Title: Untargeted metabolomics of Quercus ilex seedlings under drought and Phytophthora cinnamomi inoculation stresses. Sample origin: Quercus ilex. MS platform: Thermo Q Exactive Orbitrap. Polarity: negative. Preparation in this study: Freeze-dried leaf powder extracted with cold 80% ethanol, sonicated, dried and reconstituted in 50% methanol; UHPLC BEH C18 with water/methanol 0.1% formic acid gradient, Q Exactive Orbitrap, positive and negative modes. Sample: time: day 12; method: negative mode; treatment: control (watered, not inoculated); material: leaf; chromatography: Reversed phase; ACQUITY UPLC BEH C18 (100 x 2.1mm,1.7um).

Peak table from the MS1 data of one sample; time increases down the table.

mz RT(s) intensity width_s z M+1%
327.0719 276 6.4e5 3 - -
539.1766 276 5.1e5 3 - -
415.1035 276 5.1e5 4 - -
403.1607 277 2.7e6 3 - -
611.0676 277 2.6e6 4 2 63
387.1297 277 1.4e6 5 1 22
485.1875 277 1.3e6 3 - -
377.1240 277 1.1e6 3 - -
583.1643 277 1.0e6 3 - -
599.1798 277 9.1e5 3 - -
419.1559 277 8.2e5 4 - -
583.2018 277 8.1e5 5 - -
168.9893 277 6.2e5 6 - -
475.0515 277 5.3e5 4 - -
469.1712 277 5.2e5 3 - -
473.1659 277 5.2e5 3 - -
403.0644 277 4.5e6 3 - -
116.9284 277 4.5e6 5 - -
387.0485 277 4.0e6 3 1 16
357.0590 277 2.6e6 3 - -
325.0482 277 1.2e6 3 - -
453.1035 277 1.1e6 3 - -
287.0560 277 1.1e6 3 1 16
501.1751 277 1.0e6 8 1 29
1017.2097 277 7.0e5 3 1 56
179.0349 277 6.4e5 5 - -
435.1293 277 6.3e5 3 - -
363.1659 278 1.5e6 3 - -
499.1612 278 1.2e6 5 1 21
508.1007 278 8.4e5 4 2 57
353.1451 278 7.4e5 2 - -
435.0931 278 6.3e5 4 - -
487.1454 278 6.2e5 5 - -
499.1226 278 5.9e5 4 - -
303.0872 279 1.3e6 3 - -
315.1085 279 1.1e6 4 - -
159.0661 279 6.7e5 4 - -
527.1170 279 5.9e5 3 - -
227.0924 279 5.6e5 3 - -
475.1457 279 5.0e5 4 - -
395.1920 280 3.7e6 4 1 20
511.2028 280 1.4e6 3 - -
413.1663 280 1.3e6 4 - -
375.1658 280 1.0e6 3 - -
323.0325 280 1.0e6 3 - -
935.0793 280 7.3e5 3 2 92
341.1239 280 7.0e5 4 - -
517.1896 280 6.2e5 3 - -
307.0855 280 5.6e5 5 - -
363.1196 281 2.6e6 3 1 19
391.1011 281 2.3e6 3 - -
361.1113 281 2.1e6 3 - -
547.0858 281 2.0e6 3 1 27
481.0986 281 1.9e6 4 - -
517.0958 281 1.6e6 3 1 23
407.1170 281 1.4e6 4 - -
425.0147 281 1.3e6 4 - -
521.1871 281 1.1e6 3 - -
467.0829 281 1.1e6 3 - -
395.1195 281 9.0e5 3 - -
509.2235 281 8.3e5 3 - -
467.2134 281 7.8e5 3 - -
679.2026 281 7.5e5 4 - -
411.1870 281 7.4e5 6 - -
177.0192 281 6.7e5 4 - -
199.0975 281 6.4e5 10 - -
577.1565 281 5.1e5 6 - -
300.9984 281 5.0e5 3 - -
535.2045 281 5.0e5 3 - -
533.1872 282 4.1e6 3 1 25
325.0927 282 3.3e6 3 1 17
399.0355 282 2.7e6 3 - -
361.0929 282 2.4e6 4 - -
865.1980 282 2.2e6 12 1 48
351.1294 282 1.3e6 4 - -
189.0768 282 1.2e6 3 - -
451.1254 282 1.1e6 3 - -
405.1187 282 9.7e5 3 - -
569.1137 282 8.5e5 3 - -
491.1458 282 7.9e5 3 1 32
553.1920 282 7.3e5 3 - -
465.1218 282 6.6e5 4 - -
563.1017 282 5.0e5 3 - -
471.1718 282 4.9e6 3 1 19
435.1294 282 2.9e6 3 1 25
553.1537 282 1.5e6 3 1 23
453.2349 282 1.5e6 4 - -
569.1695 282 1.3e6 3 - -
433.1713 282 9.5e5 3 - -
481.1347 282 7.1e5 4 - -
417.1393 282 6.7e5 5 - -
455.1769 282 5.9e5 4 - -
325.1136 282 5.8e5 3 - -
451.0891 282 5.7e5 4 - -
116.9284 283 4.8e6 4 - -
379.1607 283 4.1e6 3 1 17
493.1539 283 3.9e6 3 1 17
477.1379 283 3.1e6 3 1 18
107.0502 283 2.5e6 3 - -
415.1375 283 1.5e6 3 - -
879.2145 283 1.1e6 3 - -
377.1814 283 1.0e6 5 1 24
322.0929 283 1.0e6 3 - -
439.0857 283 9.6e5 4 - -
315.1197 283 9.2e5 4 - -
515.1535 283 8.9e5 3 - -
471.1510 283 8.5e5 4 1 17
531.1691 283 7.8e5 3 - -
255.0874 283 6.7e5 3 - -
469.0751 283 6.5e5 3 - -
441.0823 283 6.2e5 3 - -
387.0932 283 5.4e5 3 - -
527.0645 284 4.9e6 3 2 60
373.1501 284 4.1e6 3 1 17
519.2055 284 3.3e6 3 1 21
591.1871 284 2.0e6 3 1 32
495.2085 284 1.3e6 3 1 25
441.1892 284 1.2e6 3 - -
333.1374 284 9.9e5 3 - -
545.1662 284 8.9e5 6 - -
431.1194 284 8.7e5 3 - -
529.1770 284 6.7e5 3 - -
421.1117 285 2.3e6 3 - -
112.9822 285 2.1e6 22 - -
391.1223 285 2.1e6 3 - -
387.1295 285 1.5e6 3 - -
461.1651 285 8.2e5 4 - -
409.1715 285 7.9e5 3 - -
389.1454 285 6.8e5 4 - -
437.1453 285 6.6e5 4 - -
445.1481 285 5.8e5 3 - -
543.1928 286 3.0e6 4 1 24
225.0767 286 2.7e6 3 - -
78.9590 286 2.4e6 27 - -
555.1714 286 1.1e6 3 - -
453.1764 286 7.6e5 3 - -
385.0563 286 5.9e5 3 - -
461.1300 286 5.4e5 4 - -
395.1921 287 3.0e6 4 1 18
261.1342 287 2.9e6 3 1 12
112.9817 287 2.2e6 42 - -
157.0505 287 2.0e6 4 - -
679.2022 287 9.1e5 3 1 39
637.1383 287 8.2e5 3 - -
441.1613 287 6.5e5 3 - -
467.1554 287 6.1e5 3 - -
397.1350 287 3.8e6 4 1 19
409.0597 287 3.1e6 3 - -
443.0806 287 2.4e6 3 - -
293.1242 287 1.5e6 4 - -
525.2190 287 1.2e6 3 - -
427.0644 287 8.3e5 3 - -
398.0880 287 7.6e5 4 - -
537.1739 287 7.5e5 4 1 25
375.0931 287 6.9e5 3 - -
652.1325 287 6.1e5 8 2 55
407.0982 288 3.2e6 4 - -
523.2030 288 3.2e6 3 - -
609.1460 288 1.2e6 3 - -
221.0818 288 9.6e5 4 - -
399.0928 288 8.1e5 3 - -
277.0691 288 7.9e5 3 - -
517.1915 288 6.9e5 3 - -
557.1482 288 6.5e5 3 - -
405.0806 288 6.5e5 4 - -
377.0876 288 6.4e5 4 - -
239.0924 288 6.2e5 3 - -
447.1507 289 4.1e6 4 1 19
587.1978 289 2.7e6 3 - -
627.2292 289 2.6e6 3 1 34
417.1401 289 1.7e6 4 - -
473.1663 289 1.6e6 4 1 22
430.0778 289 1.1e6 3 1 19
521.1870 289 9.6e5 8 - -
329.0675 289 7.9e5 3 - -
475.1823 289 7.9e5 7 1 26
621.1975 289 7.6e5 3 - -
639.1693 289 7.3e5 3 - -
515.1382 289 7.1e5 3 - -
601.2137 289 7.0e5 3 - -
369.0824 289 6.0e5 3 - -
455.1559 289 5.7e5 3 - -
609.1799 289 5.4e5 4 - -
413.0700 290 2.1e6 3 - -
407.1345 290 1.5e6 6 1 22
167.0348 290 1.3e6 8 - -
595.0937 290 1.1e6 2 - -
198.9363 290 9.2e5 79 - -
555.2082 290 9.2e5 4 - -
345.0825 290 8.3e5 3 - -
207.9310 290 7.4e5 98 - -
535.2029 290 6.8e5 7 - -
315.1197 290 6.7e5 4 - -
333.0614 290 6.5e5 4 - -
433.1352 290 5.8e5 5 - -
453.1397 290 5.7e5 7 - -
561.1398 291 3.0e6 3 1 30
377.1814 291 2.3e6 4 1 19
465.1038 291 1.7e6 4 - -
299.0770 291 1.5e6 4 - -
509.2235 291 1.3e6 3 1 26
347.1345 291 1.3e6 4 - -
431.1193 291 8.3e5 3 - -
135.0450 291 8.1e5 3 - -
385.1138 292 5.0e6 3 1 20
395.0956 292 4.4e6 3 1 17
425.0855 292 4.1e6 3 - -
729.1457 292 2.8e6 3 1 37
441.1013 292 2.1e6 3 1 18
419.1559 292 1.2e6 5 - -
525.1978 292 9.3e5 3 - -
593.1300 292 8.7e5 3 - -
447.0674 292 7.7e5 3 - -
463.0834 292 6.9e5 3 - -
487.1455 292 6.7e5 5 - -
469.1925 292 6.6e5 3 - -
339.1293 292 6.4e5 3 - -
597.1611 292 6.1e5 3 - -
407.1094 292 4.7e6 3 1 19
431.1921 292 2.6e6 3 - -
465.1224 292 2.3e6 4 - -
567.2089 292 2.1e6 4 1 34
543.1927 292 1.6e6 4 - -
189.0768 292 1.4e6 4 - -
583.2036 292 1.4e6 3 - -
351.1294 292 1.4e6 7 1 14
567.1695 292 1.2e6 3 1 21
471.1491 292 9.8e5 6 - -
479.1667 292 9.1e5 6 - -
449.1447 292 7.8e5 3 - -
527.1767 292 5.2e5 3 - -
491.1771 293 2.0e6 3 - -
172.0978 293 1.8e6 6 - -
411.1871 293 1.7e6 3 1 16
617.1299 293 1.4e6 6 1 43
509.1506 293 9.4e5 3 - -
321.1091 293 8.0e5 3 - -
569.1874 293 7.9e5 5 1 21
425.1431 293 7.8e5 3 - -
457.1329 293 5.3e5 4 - -
387.1659 294 2.2e6 3 - -
391.1608 294 2.1e6 4 1 19
343.1395 294 1.3e6 4 - -
473.1662 294 1.2e6 3 - -
401.0488 294 1.2e6 3 - -
677.0599 294 8.6e5 3 2 79
591.1901 294 8.2e5 4 - -
575.1746 294 7.4e5 2 - -
451.0882 294 6.2e5 6 - -
201.1131 294 6.0e5 4 - -
523.1452 295 2.6e6 4 1 27
545.2083 295 2.2e6 4 1 23
495.1145 295 1.5e6 3 - -
675.2082 295 1.2e6 3 - -
373.0926 295 9.3e5 3 - -
439.1455 295 7.8e5 3 - -
349.1501 295 5.0e5 4 - -
176.9358 295 5.0e5 81 - -
427.1819 296 2.4e6 7 1 20
583.1827 296 2.0e6 4 1 39
565.1673 296 1.4e6 6 - -
595.0936 296 9.1e5 3 - -
400.1511 296 7.9e5 4 - -
555.1354 296 6.8e5 4 - -
587.1978 296 4.7e6 3 1 32
199.0587 296 3.5e6 3 1 8
609.1091 296 2.7e6 4 1 27
639.1694 296 1.8e6 3 - -
413.1452 296 1.3e6 3 - -
609.1799 296 1.2e6 3 - -
627.1717 296 1.1e6 3 - -
229.0480 296 9.7e5 3 - -
251.0300 296 7.9e5 4 - -
379.1144 296 5.7e5 3 - -
557.1483 297 3.2e6 3 1 28
525.2185 297 2.7e6 4 1 23
405.1299 297 1.9e6 3 - -
471.1718 297 1.9e6 3 1 20
489.1615 297 1.7e6 3 1 30
527.1980 297 1.7e6 3 1 42
439.1066 297 1.6e6 4 1 22
360.1086 297 1.4e6 3 1 25
467.2133 297 1.1e6 4 - -
471.1485 297 9.5e5 3 - -
511.1427 297 8.6e5 3 - -
430.0777 297 7.7e5 4 - -
637.1542 297 6.5e5 5 - -
363.1658 297 5.9e5 5 - -
531.1886 297 5.9e5 7 1 28
409.1502 297 5.9e5 7 - -
527.2353 297 5.5e5 4 - -
377.1815 298 3.7e6 4 1 21
571.2029 298 2.9e6 5 1 32
433.2087 298 2.3e6 2 1 21
287.0673 298 2.2e6 3 - -
351.1294 298 1.8e6 3 - -
444.1302 298 1.1e6 3 - -
525.1611 298 1.1e6 3 1 26
483.1149 298 8.5e5 3 - -
563.2340 298 7.2e5 2 - -
505.1926 298 6.1e5 4 - -
485.1777 299 2.2e6 3 - -
519.2056 299 1.0e6 4 - -
305.1604 299 7.4e5 3 - -
405.2123 299 7.0e5 6 - -
303.1348 299 6.6e5 4 - -
401.1451 299 6.0e5 5 - -
503.1909 299 5.8e5 3 - -
561.1783 299 5.3e5 4 - -
357.1188 300 3.4e6 3 - -
927.1107 300 2.3e6 3 - -
531.0386 300 1.5e6 3 - -
271.1186 300 1.5e6 3 - -
555.0752 300 8.8e5 2 - -
439.1822 300 8.2e5 4 - -
631.0936 301 5.0e6 3 1 34
307.0855 301 4.8e6 3 1 14
407.1094 301 3.9e6 4 1 19
201.1131 301 1.9e6 4 - -
505.0965 301 1.3e6 4 - -
467.1195 301 9.9e5 5 - -
511.2390 301 9.4e5 3 - -
437.1085 301 8.3e5 4 - -
449.1664 301 7.3e5 4 - -
629.0782 301 7.0e5 3 - -
489.0799 301 6.9e5 3 - -
407.1920 301 6.9e5 3 - -
395.1555 301 5.6e5 5 - -
459.0906 301 5.3e5 4 - -
448.1820 301 4.4e6 3 1 22
261.1341 301 3.3e6 3 - -
485.1880 301 3.1e6 2 1 25
503.1224 301 2.8e6 4 1 34
497.1696 301 2.3e6 4 1 21
281.1392 301 2.2e6 4 - -
551.1510 301 2.2e6 5 - -
110.9757 301 2.0e6 7 - -
517.1377 301 1.9e6 4 1 25
537.1736 301 1.3e6 5 1 31
551.1969 301 9.7e5 3 - -
181.0505 301 9.4e5 5 - -
530.1085 301 9.3e5 3 - -
569.1873 301 9.0e5 6 1 30
107.7999 301 8.0e5 4 - -
305.1239 301 7.5e5 3 - -
563.1526 301 6.9e5 2 - -
343.1028 301 5.3e5 5 - -
699.2498 301 5.1e5 7 - -
553.1558 302 5.1e6 3 1 29
451.1243 302 3.6e6 3 1 27
481.1714 302 2.1e6 3 - -
495.1504 302 1.4e6 3 1 31
289.1655 302 1.2e6 3 - -
439.1460 302 8.7e5 2 - -
537.2173 302 7.4e5 4 - -
529.2496 302 7.2e5 3 - -
91.4604 302 5.9e5 10 - -
503.2107 303 2.7e6 4 1 25
523.1819 303 1.8e6 3 1 29
407.0619 303 1.6e6 3 - -
287.1498 303 1.4e6 3 - -
487.1956 303 1.2e6 4 - -
267.0906 303 8.9e5 3 - -
565.1170 303 8.8e5 3 - -
338.1242 303 8.4e5 3 - -
285.0979 303 8.3e5 2 - -
637.1530 303 7.5e5 3 - -
752.3129 303 6.6e5 3 - -
607.1644 303 6.5e5 5 - -
593.1299 303 6.1e5 7 1 47
119.0501 304 3.6e6 3 - -
361.1403 304 3.2e6 3 1 19
391.1608 304 1.5e6 5 1 17
509.2234 304 1.2e6 5 1 24
475.1328 304 9.9e5 3 - -
407.1459 304 8.5e5 3 - -
175.0974 304 7.2e5 3 - -
464.0962 304 7.0e5 3 - -
434.1065 304 6.3e5 4 - -
371.1329 304 5.2e5 7 - -
613.1923 305 3.7e6 3 1 33
539.0593 305 2.0e6 3 - -
477.0592 305 1.7e6 4 - -
305.0300 305 1.6e6 6 - -
311.0383 305 1.4e6 3 - -
509.0696 305 1.2e6 3 - -
357.1188 305 1.2e6 4 - -
197.0454 305 1.2e6 3 - -
439.0673 305 1.1e6 4 - -
403.1606 305 8.9e5 3 - -
447.1503 305 5.8e5 7 - -
525.1972 306 4.6e6 5 1 26
385.1137 306 3.9e6 3 - -
567.1691 306 3.6e6 4 1 19
525.2184 306 3.6e6 4 1 25
571.2026 306 2.5e6 4 1 30
469.1924 306 2.1e6 3 1 23
339.1292 306 1.5e6 5 - -
395.1920 306 1.3e6 5 1 23
505.1697 306 1.2e6 3 - -
